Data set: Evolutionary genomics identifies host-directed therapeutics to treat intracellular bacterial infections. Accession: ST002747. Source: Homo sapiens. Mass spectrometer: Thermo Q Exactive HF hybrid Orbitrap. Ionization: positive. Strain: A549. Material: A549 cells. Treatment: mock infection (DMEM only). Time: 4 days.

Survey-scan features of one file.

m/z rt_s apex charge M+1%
536.5038 311 5.8e6 - -
757.3677 311 5.0e6 - -
379.0391 311 2.0e6 - -
698.5127 311 1.9e6 - -
1422.0581 311 1.7e6 - -
780.5515 311 4.7e6 1 44
518.4939 311 3.0e6 - -
1525.1364 311 2.9e6 - -
859.6904 311 2.8e6 - -
725.5317 311 2.4e6 - -
758.6969 312 3.1e6 - -
759.9646 312 3.1e6 - -
1574.1398 312 3.0e6 1 64
702.5431 312 2.9e6 - -
1572.1176 312 2.7e6 - -
918.6073 312 2.5e6 - -
730.5398 312 1.6e6 - -
724.5275 312 5.5e6 - -
549.4878 312 3.7e6 1 49
752.7673 312 1.9e6 - -
710.5132 313 5.3e6 1 53
1430.0277 313 4.2e6 1 75
1422.0858 313 3.5e6 1 88
842.6326 313 2.3e6 - -
858.6011 313 1.3e6 - -
1573.1257 313 2.9e6 - -
756.5541 313 1.8e6 - -
707.5404 313 1.6e6 - -
1480.0382 314 4.0e6 1 95
1528.0512 314 2.5e6 - -
1479.1279 314 6.3e6 1 39
1472.0706 314 3.7e6 1 91
1592.1636 314 2.5e6 1 81
785.8352 314 2.3e6 - -
599.5039 314 2.7e6 - -
733.5181 314 1.8e6 - -
600.5075 314 1.8e6 - -
1456.0381 315 5.6e6 1 105
1432.0423 315 2.9e6 1 101
1437.0719 315 1.2e6 - -
301.7876 315 9.3e6 - -
1576.1705 315 8.7e6 1 119
1507.0567 315 3.1e6 - -
1535.1537 316 2.9e6 - -
653.5500 316 2.4e6 - -
301.7984 316 4.6e6 - -
1424.1000 316 2.3e6 1 91
757.5945 316 1.8e6 - -
630.5539 316 5.7e6 - -
1432.1028 316 3.1e6 - -
576.5068 316 2.4e6 - -
783.3212 316 1.8e6 - -
808.5401 316 1.6e6 - -
1482.0615 317 5.3e6 1 98
1406.0245 317 3.3e6 - -
736.5277 317 2.8e6 1 64
672.4952 317 1.0e6 - -
863.5650 317 8.9e6 1 57
301.7940 317 7.9e6 - -
1408.1129 317 6.6e6 1 108
1512.1701 317 5.2e6 - -
756.6240 317 4.5e6 - -
1579.0776 317 3.5e6 - -
1445.1642 317 3.5e6 1 122
731.6094 317 1.4e6 - -
1458.1195 318 7.6e6 1 86
1537.1916 318 5.1e6 1 105
625.5197 318 4.3e6 - -
1469.1567 318 2.7e6 1 114
1382.0604 318 1.4e6 - -
1438.1227 318 9.4e6 1 90
1462.1243 318 6.4e6 1 87
1384.1120 318 5.4e6 1 92
1580.0823 318 2.4e6 - -
1520.1705 318 2.4e6 - -
909.6165 318 2.4e6 - -
536.5042 318 1.8e6 - -
1512.1078 319 5.4e6 1 106
1532.0750 319 4.7e6 - -
1499.1750 319 3.0e6 - -
626.5227 319 1.6e6 - -
1564.1718 319 1.5e6 - -
1441.0780 319 2.6e6 - -
1492.1349 320 5.9e6 1 93
804.5883 320 1.5e6 - -
1494.0862 320 6.9e6 1 100
1533.1048 320 1.0e7 1 56
1506.0830 320 9.9e6 1 103
1514.0551 320 6.6e6 1 117
838.5599 320 5.9e6 1 78
607.5087 320 2.9e6 - -
1562.0776 320 2.1e6 1 84
576.5070 320 2.0e6 - -
849.6469 320 1.6e6 - -
1496.0461 321 5.0e6 1 118
1444.0751 321 1.8e6 - -
758.9637 321 1.4e6 - -
1465.1458 321 7.1e6 - -
1464.0359 321 6.4e6 1 122
1539.1519 321 3.0e6 - -
348.2016 321 1.3e6 - -
1532.1018 322 1.0e7 - -
1466.0870 322 9.9e6 1 91
575.5037 322 4.7e6 - -
862.6222 322 3.6e6 - -
1559.1263 322 3.4e6 - -
1414.0352 322 3.1e6 - -
1510.1575 322 8.4e6 - -
1416.0805 322 4.7e6 1 97
1520.1047 322 3.7e6 1 75
1446.0318 322 3.7e6 1 107
1456.0726 322 2.3e6 1 129
793.6368 322 1.7e6 - -
729.5257 322 1.4e6 - -
1482.0897 322 3.5e6 1 130
788.5963 322 2.9e6 - -
740.5572 322 1.9e6 - -
718.4579 322 1.3e6 - -
1556.1674 323 6.0e6 1 78
717.6371 323 2.0e6 - -
1470.0903 323 1.7e6 - -
1565.1674 323 1.3e6 - -
1526.1495 323 1.0e7 1 91
1511.1676 323 8.1e6 - -
1432.1090 323 5.8e6 1 107
1493.1095 323 4.9e6 - -
728.5226 323 3.4e6 - -
802.5590 323 3.3e6 - -
718.9388 323 2.5e6 - -
778.5449 323 2.2e6 - -
1443.0962 323 1.8e6 - -
773.6310 323 1.6e6 - -
718.9228 324 2.8e6 - -
786.5484 324 1.7e6 - -
1582.1758 324 1.5e6 - -
601.5187 324 1.1e6 - -
1460.1422 324 9.4e6 1 83
520.5092 324 1.7e6 - -
1540.1763 324 5.6e6 1 100
1515.1621 324 4.2e6 - -
1560.1566 324 2.2e6 1 104
524.5040 324 2.2e6 - -
706.5351 324 1.5e6 - -
1536.1756 325 8.5e6 1 94
822.6003 325 5.7e6 1 61
1578.1841 325 5.4e6 1 94
910.6192 325 2.3e6 - -
655.5661 325 2.0e6 - -
704.5581 326 8.6e6 - -
1562.1888 326 4.6e6 1 79
1538.1874 326 7.0e6 - -
813.6096 326 6.5e6 - -
226.6540 326 2.3e6 - -
915.5956 327 2.1e6 - -
798.5614 327 1.6e6 - -
226.6474 327 2.6e6 - -
990.7012 327 1.9e6 - -
757.5926 327 2.0e6 - -
341.3049 327 1.5e6 - -
632.5602 327 1.1e6 - -
1539.1924 328 5.0e6 - -
806.6054 328 2.6e6 - -
795.5646 328 1.7e6 - -
754.5748 328 1.0e7 1 48
226.9045 328 1.7e6 - -
226.8984 328 1.5e6 - -
718.2288 329 5.8e6 1 44
752.5505 329 3.5e6 - -
718.9034 329 3.1e6 3 83
744.5483 329 2.9e6 - -
886.6328 329 2.0e6 - -
724.0187 329 1.8e6 - -
1491.1574 329 8.6e6 1 46
718.9405 329 4.1e6 - -
894.6059 329 3.1e6 - -
740.5559 329 2.7e6 - -
520.5093 329 1.7e6 - -
713.1930 329 1.6e6 - -
1580.1926 329 3.8e6 - -
717.4696 329 3.6e6 - -
1434.1130 330 2.7e6 - -
718.2682 330 2.3e6 - -
711.5683 330 2.0e6 - -
802.5579 330 1.7e6 - -
1392.0783 330 5.9e6 1 74
1516.1748 330 4.8e6 1 74
692.5235 330 3.9e6 1 38
1449.1518 330 2.4e6 - -
704.5226 331 7.3e6 1 48
1568.1653 331 4.7e6 1 108
1557.1777 331 3.0e6 - -
1490.0569 331 2.5e6 1 82
1489.1787 331 9.6e6 - -
840.5764 331 6.6e6 - -
1466.0644 331 3.9e6 1 75
1496.1117 331 3.5e6 1 102
1419.0955 331 1.8e6 - -
788.6004 331 1.5e6 - -
725.6308 331 1.5e6 - -
583.5082 332 9.3e6 - -
780.5895 332 8.5e6 1 66
1554.1825 332 7.3e6 1 83
1398.0343 332 6.7e6 1 102
1493.1166 332 3.2e6 - -
825.6471 332 2.8e6 - -
1440.0484 332 1.7e6 - -
819.6096 332 3.9e6 - -
1537.1371 332 2.4e6 - -
1540.0854 332 1.6e6 - -
1559.1281 332 1.5e6 - -
724.8938 332 1.3e6 - -
1408.0748 332 3.5e6 1 77
484.2823 332 3.4e6 - -
361.2735 332 2.5e6 - -
724.1787 332 1.5e6 - -
1534.1187 333 8.6e6 1 97
584.5119 333 3.5e6 - -
841.5788 333 3.1e6 - -
835.6891 333 1.9e6 - -
364.2608 333 1.8e6 - -
818.6055 333 7.8e6 - -
1425.0498 333 3.2e6 - -
1424.0472 333 2.1e6 - -
729.0064 333 1.6e6 - -
734.2096 334 5.3e6 1 45
735.6975 334 4.2e6 - -
1194.8190 334 3.2e6 1 73
734.9480 334 3.0e6 - -
733.4226 334 3.0e6 - -
1560.1393 334 2.6e6 1 83
806.6064 334 2.0e6 - -
754.5393 334 9.5e6 1 60
301.7982 334 6.1e6 - -
793.5571 334 3.1e6 - -
1500.0799 334 4.2e6 - -
702.5329 334 1.9e6 - -
866.5842 334 1.7e6 - -
768.5529 335 9.0e6 1 58
844.6232 335 2.8e6 - -
1477.1050 335 2.7e6 - -
606.5546 335 2.1e6 - -
920.6216 335 9.4e6 - -
730.5388 335 5.8e6 1 60
1533.1724 335 3.2e6 - -
780.5547 335 2.9e6 - -
643.5643 335 2.0e6 - -
865.5822 336 3.8e6 - -
1501.0883 336 2.3e6 - -
811.6484 336 2.2e6 - -
782.6057 336 6.2e6 1 61
1434.0892 337 5.1e6 1 90
921.6264 337 4.1e6 - -
847.6896 337 3.1e6 - -
782.5681 337 3.1e6 - -
1466.1523 337 2.6e6 1 91
520.5099 337 2.1e6 - -
760.1885 337 7.7e6 1 49
1525.1801 337 4.7e6 - -
862.7100 337 1.8e6 - -
718.5435 338 1.9e6 - -
757.6252 338 1.7e6 - -
380.0333 338 3.8e6 2 59
380.2841 338 3.3e6 - -
380.0478 338 3.0e6 2 61
1519.9374 338 2.6e6 - -
1491.1387 338 2.1e6 - -
761.9132 338 1.9e6 - -
760.2523 339 5.1e6 1 35
754.7253 339 3.1e6 - -
380.2988 339 2.5e6 - -
759.3769 339 7.3e6 - -
761.4844 339 4.5e6 - -
761.6932 340 4.6e6 - -
1460.1057 340 7.3e6 - -
1462.1105 340 3.5e6 - -
861.7062 340 2.8e6 - -
386.7893 340 1.8e6 - -
760.9411 341 3.4e6 - -
386.5382 341 2.2e6 - -
386.5505 341 1.6e6 - -
1571.1827 341 9.6e6 - -
1492.1665 341 4.1e6 1 84
1503.1186 341 3.0e6 - -
760.3872 341 2.8e6 - -
1472.1065 342 2.9e6 - -
1487.1250 342 8.3e6 1 58
846.6374 342 6.6e6 - -
787.0170 342 5.0e6 - -
787.4951 342 3.8e6 - -
791.6073 342 1.8e6 - -
800.6063 342 1.6e6 - -
393.0422 343 1.6e6 - -
1532.1929 343 7.4e6 - -
787.8492 343 7.1e6 1 53
1518.1843 343 6.5e6 - -
605.5502 343 6.3e6 - -
1498.1215 343 5.2e6 1 58
1580.1944 343 4.6e6 - -
787.7143 343 3.9e6 - -
734.5987 343 3.9e6 - -
676.5268 343 2.2e6 - -
393.0548 343 1.6e6 - -
785.3316 343 7.5e6 - -
847.6407 343 6.0e6 - -
786.9826 343 5.9e6 - -
786.2537 343 3.5e6 - -
780.4777 343 2.7e6 - -
809.5881 343 1.8e6 - -
825.6200 344 5.4e6 - -
882.6077 344 2.6e6 - -
804.5746 344 5.9e6 1 61
730.5755 344 4.8e6 1 54
606.5541 344 3.3e6 - -
887.7228 344 3.2e6 1 46
814.5589 344 2.7e6 - -
873.7046 344 2.7e6 1 55
733.5588 344 1.9e6 - -
393.2929 344 1.8e6 - -
1558.2085 345 9.3e6 - -
1519.1876 345 4.8e6 - -
601.5186 345 1.4e6 - -
1563.1562 345 4.4e6 - -
1524.1401 345 3.4e6 1 94
759.5732 345 1.7e6 - -
787.4716 345 1.6e6 - -
757.5586 345 1.6e6 - -
1534.1819 345 8.2e6 1 91
863.6359 345 6.4e6 - -
1584.2183 345 3.2e6 - -
1533.1915 345 2.9e6 - -
674.5117 345 2.3e6 - -
785.5880 345 1.8e6 - -
808.5829 346 3.8e6 - -
1509.1682 346 2.2e6 - -
733.6251 346 9.3e6 1 46
782.6070 346 7.6e6 1 50
1510.1119 346 5.5e6 1 102
773.6179 346 4.2e6 - -
808.6221 346 3.9e6 - -
787.8614 347 5.5e6 - -
702.5392 347 4.9e6 1 46
799.6343 347 2.5e6 - -
864.6397 347 2.1e6 - -
782.5698 347 1.7e6 - -
631.5663 347 5.3e6 - -
891.5969 347 4.4e6 1 53
778.5666 347 3.9e6 - -
783.6437 347 1.6e6 - -
780.4403 347 1.4e6 - -
1528.1592 348 6.1e6 - -
728.6043 348 1.7e6 - -
809.6562 348 6.0e6 - -
1544.1976 348 3.9e6 - -
802.5736 348 3.6e6 1 67
1513.1400 348 8.7e6 1 59
1478.1170 348 5.8e6 1 117
888.6479 348 4.5e6 1 68
582.5098 348 4.2e6 - -
632.5696 348 3.2e6 - -
757.6255 348 1.9e6 - -
1543.1865 348 1.8e6 - -
585.5246 348 1.1e6 - -
301.7945 349 1.0e7 - -
1468.0710 349 4.7e6 1 91
1509.0896 349 4.5e6 - -
844.6548 349 2.0e6 - -
777.5634 349 9.8e6 - -
1561.2024 349 8.8e6 - -
1580.2004 349 7.7e6 1 81
1474.1180 349 1.3e6 - -
810.6563 349 3.0e6 1 40
1586.2088 349 2.9e6 1 80
1568.2008 349 1.5e6 - -
564.5354 349 1.4e6 - -
688.5278 350 7.6e6 1 50
1508.0829 350 5.6e6 - -
482.4932 350 2.2e6 - -
819.6560 350 1.8e6 - -
1526.1475 350 1.6e6 - -
788.0092 350 1.3e6 - -
1444.0741 350 8.8e6 1 63
1560.2023 350 7.6e6 - -
1492.1392 350 4.6e6 - -
1471.0958 350 2.5e6 - -
787.8508 350 2.4e6 - -
583.5131 350 2.0e6 - -
757.5938 351 2.9e6 - -
1534.0984 351 2.3e6 1 117
1456.0753 351 2.2e6 1 110
805.6434 351 1.5e6 - -
1462.0849 351 9.4e6 1 85
718.2040 351 1.5e6 - -
1580.1649 352 7.7e6 - -
756.5546 352 2.9e6 1 42
824.6151 352 8.3e6 - -
1582.1998 352 5.1e6 - -
1494.0828 352 4.9e6 1 107
870.6733 352 2.2e6 - -
1542.1442 352 4.6e6 1 105
1528.1310 352 4.0e6 1 93
